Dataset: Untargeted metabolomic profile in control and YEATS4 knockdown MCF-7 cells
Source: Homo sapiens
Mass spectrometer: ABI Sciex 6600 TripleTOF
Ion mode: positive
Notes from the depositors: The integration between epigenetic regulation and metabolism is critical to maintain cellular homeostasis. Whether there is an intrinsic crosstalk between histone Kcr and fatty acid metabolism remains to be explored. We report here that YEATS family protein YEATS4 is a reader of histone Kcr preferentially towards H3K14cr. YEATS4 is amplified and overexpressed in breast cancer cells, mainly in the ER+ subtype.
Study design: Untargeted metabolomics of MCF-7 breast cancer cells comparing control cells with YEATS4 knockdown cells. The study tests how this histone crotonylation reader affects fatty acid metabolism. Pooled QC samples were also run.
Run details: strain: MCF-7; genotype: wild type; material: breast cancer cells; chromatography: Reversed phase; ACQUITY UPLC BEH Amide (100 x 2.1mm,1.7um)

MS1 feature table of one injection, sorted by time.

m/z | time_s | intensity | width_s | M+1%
752.554 | 105 | 4.0e4 | 15 | 44
756.587 | 105 | 2.2e5 | 12 | 47
761.620 | 105 | 1.5e5 | 11 | 19
746.601 | 107 | 1.5e5 | 11 | 39
744.586 | 107 | 1.5e5 | 9 | 46
732.586 | 108 | 3.2e6 | 9 | 37
730.571 | 108 | 2.3e6 | 9 | 44
728.551 | 108 | 2.7e4 | 14 | 49
718.570 | 110 | 3.2e5 | 9 | 40
716.552 | 110 | 3.7e4 | 11 | 46
704.555 | 112 | 2.5e6 | 8 | 37
726.535 | 113 | 3.7e4 | 9 | 52
702.536 | 113 | 6.8e4 | 9 | 41
690.536 | 114 | 3.0e4 | 9 | 50
688.519 | 114 | 2.2e4 | 11 | 57
692.552 | 115 | 9.5e4 | 9 | 36
304.312 | 115 | 1.6e4 | 3 | 20
678.537 | 116 | 7.8e5 | 6 | 32
676.520 | 116 | 8.4e4 | 6 | 36
700.518 | 116 | 1.7e4 | 8 | 46
650.502 | 118 | 1.7e4 | 6 | 40
226.188 | 122 | 5.4e4 | 10 | 14
884.656 | 122 | 2.4e4 | 3 | 55
776.612 | 123 | 1.5e4 | 9 | 43
832.624 | 124 | 1.5e5 | 3 | 47
830.604 | 124 | 2.0e4 | 4 | 52
415.272 | 124 | 1.6e4 | 8 | 21
808.622 | 124 | 4.5e5 | 3 | 41
862.671 | 124 | 5.5e4 | 3 | 49
860.654 | 124 | 1.7e4 | 4 | 51
806.607 | 125 | 3.5e5 | 3 | 43
804.590 | 125 | 1.1e5 | 3 | 46
167.098 | 125 | 2.1e4 | 6 | -
794.603 | 125 | 2.1e4 | 4 | 45
782.605 | 126 | 5.2e5 | 3 | 42
834.637 | 126 | 1.2e5 | 4 | 47
792.588 | 126 | 1.5e4 | 5 | 50
780.590 | 126 | 4.8e5 | 3 | 43
778.573 | 126 | 1.2e5 | 3 | 47
748.583 | 126 | 1.5e4 | 5 | 44
786.637 | 127 | 4.3e5 | 3 | 42
784.620 | 127 | 3.0e5 | 3 | 42
768.584 | 127 | 2.4e4 | 4 | 38
790.572 | 127 | 2.1e4 | 3 | 47
754.571 | 128 | 1.5e5 | 5 | 40
772.618 | 128 | 8.0e4 | 3 | 45
766.571 | 128 | 5.8e4 | 4 | 45
770.601 | 128 | 1.9e4 | 3 | 45
758.604 | 128 | 2.5e6 | 3 | 40
764.555 | 128 | 3.5e4 | 3 | 42
756.587 | 129 | 2.6e5 | 3 | 44
744.587 | 129 | 1.6e5 | 3 | 40
746.602 | 129 | 1.6e5 | 4 | 40
738.538 | 129 | 3.6e4 | 4 | 43
740.552 | 129 | 1.8e4 | 5 | 46
732.587 | 130 | 3.2e6 | 3 | 36
730.572 | 130 | 2.2e6 | 3 | 43
752.553 | 130 | 4.5e4 | 5 | 50
736.524 | 130 | 1.5e4 | 3 | 46
718.570 | 131 | 3.2e5 | 4 | 40
230.256 | 131 | 1.3e5 | 6 | 17
728.551 | 131 | 2.5e4 | 6 | 45
704.554 | 132 | 2.6e6 | 3 | 38
726.537 | 132 | 6.1e4 | 3 | 41
702.538 | 132 | 5.5e4 | 3 | 43
716.553 | 132 | 4.3e4 | 4 | 48
692.553 | 133 | 9.5e4 | 3 | 40
690.534 | 133 | 2.8e4 | 5 | 45
714.536 | 133 | 1.7e4 | 3 | 38
678.537 | 133 | 7.6e5 | 3 | 35
676.520 | 133 | 8.7e4 | 3 | 34
688.520 | 134 | 4.6e4 | 3 | 35
700.519 | 134 | 2.7e4 | 3 | 37
650.503 | 135 | 1.5e4 | 3 | 35
252.119 | 137 | 7.1e4 | 5 | 11
339.304 | 137 | 2.6e4 | 4 | 21
230.258 | 138 | 1.4e5 | 3 | 13
331.219 | 142 | 1.2e5 | 5 | 15
428.390 | 143 | 5.0e4 | 5 | 22
426.376 | 143 | 2.5e5 | 5 | 23
400.360 | 147 | 2.4e5 | 4 | 21
398.343 | 148 | 1.1e5 | 5 | 21
119.039 | 150 | 1.0e5 | 6 | 5
136.067 | 151 | 2.9e6 | 6 | 5
428.389 | 151 | 3.7e4 | 3 | 22
436.372 | 151 | 2.5e4 | 6 | 31
426.375 | 152 | 1.5e5 | 3 | 30
372.325 | 152 | 9.7e4 | 4 | 23
434.357 | 153 | 1.1e5 | 4 | 25
725.587 | 153 | 2.5e4 | 3 | 39
723.570 | 153 | 2.4e4 | 3 | 40
508.397 | 153 | 3.0e4 | 4 | 28
506.382 | 153 | 1.5e4 | 4 | 32
331.218 | 154 | 1.7e5 | 3 | 17
703.605 | 154 | 1.4e5 | 4 | 38
701.591 | 154 | 1.3e5 | 3 | 44
113.038 | 154 | 1.2e5 | 4 | 6
370.310 | 154 | 1.7e4 | 4 | 23
400.358 | 155 | 2.0e5 | 3 | 23
245.085 | 155 | 1.6e4 | 4 | 12
398.343 | 155 | 9.5e4 | 3 | 21
408.341 | 155 | 8.3e4 | 4 | 22
675.573 | 155 | 7.7e4 | 4 | 40
480.364 | 156 | 4.3e4 | 4 | 25
137.051 | 158 | 2.2e6 | 4 | 3
436.372 | 158 | 2.8e4 | 3 | -
110.038 | 158 | 2.0e4 | 4 | -
372.326 | 158 | 8.5e4 | 3 | 23
114.070 | 159 | 6.9e5 | 4 | 4
268.116 | 160 | 1.0e7 | 6 | 8
404.159 | 160 | 8.6e4 | 4 | 17
159.033 | 160 | 7.4e4 | 4 | 6
701.587 | 160 | 2.4e4 | 4 | 58
267.299 | 160 | 1.8e4 | 6 | -
408.339 | 162 | 4.4e4 | 3 | 27
543.210 | 162 | 1.8e4 | 5 | 35
675.570 | 162 | 1.8e4 | 4 | 42
267.119 | 163 | 1.6e4 | 4 | -
344.291 | 164 | 1.7e4 | 3 | -
550.410 | 164 | 4.8e4 | 3 | 26
372.092 | 164 | 3.9e4 | 5 | 20
495.347 | 164 | 2.6e4 | 4 | -
544.362 | 164 | 1.6e4 | 4 | 37
466.347 | 165 | 2.4e4 | 4 | 30
524.392 | 166 | 2.5e5 | 4 | 26
522.378 | 167 | 5.8e5 | 4 | 24
480.328 | 167 | 2.7e4 | 3 | 25
520.361 | 167 | 1.9e4 | 4 | 36
598.412 | 167 | 1.5e4 | 3 | 31
510.376 | 168 | 3.1e4 | 4 | 32
144.085 | 168 | 2.3e4 | 3 | -
158.122 | 169 | 1.9e4 | 3 | -
146.122 | 169 | 4.3e4 | 3 | -
550.408 | 169 | 3.7e4 | 3 | 31
496.362 | 170 | 1.4e6 | 4 | 23
277.130 | 170 | 1.7e4 | 3 | 16
524.393 | 171 | 1.9e5 | 3 | 24
522.378 | 172 | 5.1e5 | 3 | 26
494.346 | 172 | 2.2e5 | 4 | 21
482.345 | 172 | 6.3e4 | 8 | 23
110.069 | 177 | 3.1e5 | 3 | 5
82.072 | 177 | 2.4e4 | 3 | -
354.159 | 178 | 3.0e4 | 4 | 19
126.026 | 178 | 1.7e4 | 2 | -
468.329 | 178 | 3.5e5 | 3 | 19
480.330 | 178 | 1.8e5 | 3 | 21
136.066 | 179 | 4.7e4 | 25 | -
268.116 | 180 | 1.8e5 | 6 | -
454.312 | 181 | 1.1e5 | 4 | 19
452.297 | 182 | 3.5e4 | 6 | 20
288.229 | 182 | 3.0e4 | 4 | 15
166.092 | 200 | 1.8e4 | 4 | -
295.141 | 200 | 1.6e4 | 4 | 15
260.198 | 203 | 4.6e5 | 3 | 12
137.051 | 204 | 1.8e5 | 4 | 5
291.082 | 204 | 7.4e4 | 6 | 10
307.057 | 204 | 5.0e4 | 6 | 12
269.099 | 204 | 3.9e4 | 5 | 11
559.173 | 204 | 2.0e4 | 3 | 25
124.043 | 205 | 1.3e5 | 3 | 5
140.007 | 206 | 1.6e4 | 34 | -
256.975 | 207 | 2.9e4 | 26 | -
152.062 | 211 | 3.1e5 | 4 | 5
174.045 | 211 | 7.1e4 | 4 | 4
325.100 | 211 | 1.6e4 | 3 | 11
207.120 | 211 | 2.3e4 | 3 | -
98.978 | 214 | 6.8e4 | 31 | -
283.126 | 216 | 2.9e4 | 8 | -
265.115 | 216 | 3.9e4 | 8 | -
272.197 | 216 | 1.4e4 | 4 | 16
271.086 | 217 | 6.7e4 | 4 | 9
128.990 | 217 | 1.7e4 | 10 | -
170.018 | 217 | 1.5e4 | 12 | 7
200.055 | 221 | 4.4e5 | 3 | 7
154.047 | 221 | 3.8e5 | 3 | 6
118.069 | 221 | 2.4e4 | 3 | -
304.223 | 221 | 1.8e4 | 3 | 11
246.181 | 223 | 2.9e6 | 3 | 11
266.148 | 223 | 3.8e4 | 3 | 16
187.103 | 223 | 3.6e4 | 4 | 10
266.085 | 225 | 3.3e4 | 3 | -
487.198 | 226 | 2.3e5 | 3 | 20
112.054 | 226 | 1.0e5 | 4 | 6
244.102 | 226 | 8.6e4 | 3 | 12
509.180 | 226 | 1.9e4 | 3 | 20
173.135 | 227 | 3.2e4 | 4 | 9
244.163 | 232 | 3.7e4 | 4 | -
166.093 | 235 | 1.0e6 | 3 | 8
369.126 | 235 | 1.2e5 | 3 | 20
264.064 | 235 | 3.7e4 | 6 | 13
204.040 | 235 | 2.9e4 | 5 | -
77.040 | 235 | 1.9e4 | 3 | -
572.159 | 235 | 1.7e4 | 3 | -
120.085 | 236 | 2.2e6 | 3 | 7
188.078 | 236 | 7.0e5 | 3 | 11
205.104 | 236 | 1.9e5 | 3 | 11
103.057 | 236 | 1.9e5 | 3 | 9
146.064 | 236 | 5.8e4 | 3 | 9
408.139 | 236 | 4.5e4 | 3 | 26
149.063 | 236 | 3.5e4 | 4 | 12
